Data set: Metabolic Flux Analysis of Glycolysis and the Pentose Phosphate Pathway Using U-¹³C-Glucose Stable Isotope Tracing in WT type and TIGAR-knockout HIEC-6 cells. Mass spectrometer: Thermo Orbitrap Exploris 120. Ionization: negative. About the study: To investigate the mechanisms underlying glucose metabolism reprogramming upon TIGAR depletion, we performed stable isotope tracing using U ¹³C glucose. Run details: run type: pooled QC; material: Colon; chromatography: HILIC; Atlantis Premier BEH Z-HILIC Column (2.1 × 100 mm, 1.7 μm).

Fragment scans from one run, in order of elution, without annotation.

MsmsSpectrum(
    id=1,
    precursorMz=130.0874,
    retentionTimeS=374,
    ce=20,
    MZ=[81.0155,130.0874],
    intensity=[1.5,100.0]
)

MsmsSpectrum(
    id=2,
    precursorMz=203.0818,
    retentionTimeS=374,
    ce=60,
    MZ=[59.0138,78.0792,92.0372,201.0713],
    intensity=[100.0,5.0,5.4,79.3]
)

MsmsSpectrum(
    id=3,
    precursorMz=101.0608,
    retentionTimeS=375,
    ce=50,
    MZ=[77.3926,101.0608],
    intensity=[5.5,100.0]
)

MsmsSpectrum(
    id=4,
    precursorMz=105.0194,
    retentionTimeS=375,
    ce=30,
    MZ=[63.5949,66.5892,68.1864,76.1297,100.8832],
    intensity=[86.1,88.6,100.0,90.4,87.7]
)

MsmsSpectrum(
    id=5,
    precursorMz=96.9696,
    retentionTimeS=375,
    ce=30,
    MZ=[78.9591,96.9697],
    intensity=[100.0,66.7]
)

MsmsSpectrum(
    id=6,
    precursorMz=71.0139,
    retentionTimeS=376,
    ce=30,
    MZ=[71.0140],
    intensity=[100.0]
)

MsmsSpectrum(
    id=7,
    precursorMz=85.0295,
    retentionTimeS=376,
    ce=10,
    MZ=[57.0512,85.0297],
    intensity=[38.9,100.0]
)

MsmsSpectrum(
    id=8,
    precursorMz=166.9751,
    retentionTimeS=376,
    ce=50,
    MZ=[68.9202,68.9958,78.9591,120.9425,138.9530,148.9729],
    intensity=[16.9,51.0,44.0,27.7,56.6,100.0]
)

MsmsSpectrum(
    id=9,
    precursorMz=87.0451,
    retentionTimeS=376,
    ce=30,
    MZ=[53.5549,60.5448,64.5256,74.0084,87.0454],
    intensity=[28.7,31.6,29.9,28.8,100.0]
)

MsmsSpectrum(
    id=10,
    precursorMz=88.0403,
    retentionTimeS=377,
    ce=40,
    MZ=[54.4804,88.0404],
    intensity=[6.9,100.0]
)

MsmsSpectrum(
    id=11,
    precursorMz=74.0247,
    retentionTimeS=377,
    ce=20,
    MZ=[74.0247],
    intensity=[100.0]
)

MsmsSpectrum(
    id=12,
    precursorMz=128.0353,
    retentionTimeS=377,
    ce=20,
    MZ=[64.0304,99.9942,128.0354],
    intensity=[2.6,8.3,100.0]
)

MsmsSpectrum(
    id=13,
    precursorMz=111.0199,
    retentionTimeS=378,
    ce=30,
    MZ=[67.0191,68.0254,111.0203],
    intensity=[32.5,15.0,100.0]
)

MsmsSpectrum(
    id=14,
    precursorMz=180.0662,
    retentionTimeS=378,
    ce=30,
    MZ=[53.5130,55.2218,78.9591,97.7476,109.4011],
    intensity=[4.3,3.0,100.0,3.3,3.4]
)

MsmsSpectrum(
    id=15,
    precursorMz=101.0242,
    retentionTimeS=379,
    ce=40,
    MZ=[59.0143],
    intensity=[100.0]
)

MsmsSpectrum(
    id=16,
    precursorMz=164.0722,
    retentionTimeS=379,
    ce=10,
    MZ=[147.0460,164.0710],
    intensity=[33.5,100.0]
)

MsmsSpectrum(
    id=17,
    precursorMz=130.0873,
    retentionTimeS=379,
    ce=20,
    MZ=[130.0284,130.0404,130.0611,130.0874],
    intensity=[2.7,2.0,1.8,100.0]
)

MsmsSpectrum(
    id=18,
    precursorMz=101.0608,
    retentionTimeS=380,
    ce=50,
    MZ=[59.0140,101.0608],
    intensity=[10.2,100.0]
)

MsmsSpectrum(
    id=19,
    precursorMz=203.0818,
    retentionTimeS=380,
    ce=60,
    MZ=[59.0139,60.0326,61.0182,159.0351,201.0717],
    intensity=[100.0,4.3,4.9,5.7,72.3]
)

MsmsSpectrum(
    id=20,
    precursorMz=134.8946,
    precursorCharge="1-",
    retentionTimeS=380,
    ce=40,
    MZ=[66.0097,93.0206,99.9258,108.0318,134.8947],
    intensity=[2.5,1.3,4.2,1.6,100.0]
)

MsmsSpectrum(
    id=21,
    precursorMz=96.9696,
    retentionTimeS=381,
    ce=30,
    MZ=[78.9592,96.9697],
    intensity=[100.0,68.0]
)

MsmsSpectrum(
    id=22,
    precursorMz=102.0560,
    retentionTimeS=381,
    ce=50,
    MZ=[63.3495,72.4233,73.0298,102.0564],
    intensity=[73.7,75.7,76.9,100.0]
)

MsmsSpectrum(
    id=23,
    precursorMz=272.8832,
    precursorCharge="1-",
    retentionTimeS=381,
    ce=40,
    MZ=[116.9286,201.0714,202.0788,203.0867,236.8620,254.8727,272.8831],
    intensity=[100.0,5.7,11.6,11.2,3.4,4.0,23.9]
)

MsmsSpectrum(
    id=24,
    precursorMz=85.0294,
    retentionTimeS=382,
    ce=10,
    MZ=[73.9121,85.0295],
    intensity=[21.3,100.0]
)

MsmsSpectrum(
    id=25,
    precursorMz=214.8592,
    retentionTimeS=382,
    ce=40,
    MZ=[78.9590,114.9343,116.9287,197.8568,201.0713,202.0788,203.0870,214.8596],
    intensity=[3.4,36.5,35.0,100.0,17.9,35.3,34.5,64.5]
)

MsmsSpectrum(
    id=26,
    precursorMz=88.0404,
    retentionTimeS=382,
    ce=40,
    MZ=[64.4025,71.6461,75.3228,82.9590,88.0404],
    intensity=[7.0,7.4,6.8,7.7,100.0]
)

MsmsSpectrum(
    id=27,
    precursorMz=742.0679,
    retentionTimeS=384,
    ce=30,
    MZ=[54.9831,63.9599,78.9593,138.1602,158.9250,201.0715,202.0788,202.1029,203.0868,272.9567,408.0120,436.7640,473.9307,620.0216],
    intensity=[2.9,3.0,4.7,3.2,4.6,47.6,100.0,5.8,91.7,5.3,6.8,4.0,3.9,13.8]
)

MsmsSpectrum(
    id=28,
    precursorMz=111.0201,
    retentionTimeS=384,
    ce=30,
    MZ=[68.0256,111.0204],
    intensity=[22.4,100.0]
)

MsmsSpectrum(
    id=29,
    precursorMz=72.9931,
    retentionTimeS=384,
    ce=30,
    MZ=[72.9933,73.0296],
    intensity=[4.6,100.0]
)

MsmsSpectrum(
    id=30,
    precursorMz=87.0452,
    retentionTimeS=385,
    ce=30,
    MZ=[78.0314,87.0451],
    intensity=[30.6,100.0]
)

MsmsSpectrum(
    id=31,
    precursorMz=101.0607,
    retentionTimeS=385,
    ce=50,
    MZ=[57.8925,101.0608],
    intensity=[5.7,100.0]
)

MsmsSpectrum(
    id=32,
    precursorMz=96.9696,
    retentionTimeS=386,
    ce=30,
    MZ=[78.9591,96.9697],
    intensity=[100.0,70.6]
)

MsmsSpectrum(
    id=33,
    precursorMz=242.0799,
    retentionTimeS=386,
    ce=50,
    MZ=[96.9223,201.0714,202.0788,203.0872],
    intensity=[3.4,52.5,100.0,94.4]
)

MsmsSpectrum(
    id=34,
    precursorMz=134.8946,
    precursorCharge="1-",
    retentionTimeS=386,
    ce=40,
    MZ=[66.0098,93.0206,99.9259,108.0317,134.8947],
    intensity=[1.8,1.0,4.5,1.1,100.0]
)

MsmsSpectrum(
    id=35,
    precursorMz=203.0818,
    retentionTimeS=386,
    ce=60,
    MZ=[59.0139,201.0717],
    intensity=[100.0,85.1]
)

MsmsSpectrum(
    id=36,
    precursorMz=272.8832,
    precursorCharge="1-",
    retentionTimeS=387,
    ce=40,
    MZ=[116.9287,201.0713,202.0788,203.0868,236.8621,254.8736,272.8835],
    intensity=[100.0,3.5,8.0,7.2,2.7,3.5,24.9]
)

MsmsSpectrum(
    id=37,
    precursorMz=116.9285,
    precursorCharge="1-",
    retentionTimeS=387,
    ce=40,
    MZ=[66.0096,74.0247,90.0098,100.9260,116.9283],
    intensity=[2.9,3.7,13.5,100.0,2.9]
)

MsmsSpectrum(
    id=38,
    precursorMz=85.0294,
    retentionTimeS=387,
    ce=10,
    MZ=[57.9936,85.0296],
    intensity=[40.1,100.0]
)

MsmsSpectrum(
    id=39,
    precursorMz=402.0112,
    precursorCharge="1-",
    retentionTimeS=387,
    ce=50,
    MZ=[76.9189,78.9589,94.1108,201.0713,202.0788,203.0867],
    intensity=[3.6,6.6,3.3,42.3,91.7,100.0]
)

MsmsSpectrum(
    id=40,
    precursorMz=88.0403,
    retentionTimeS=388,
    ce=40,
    MZ=[51.2494,51.2529,82.5643,88.0405],
    intensity=[9.8,6.8,6.3,100.0]
)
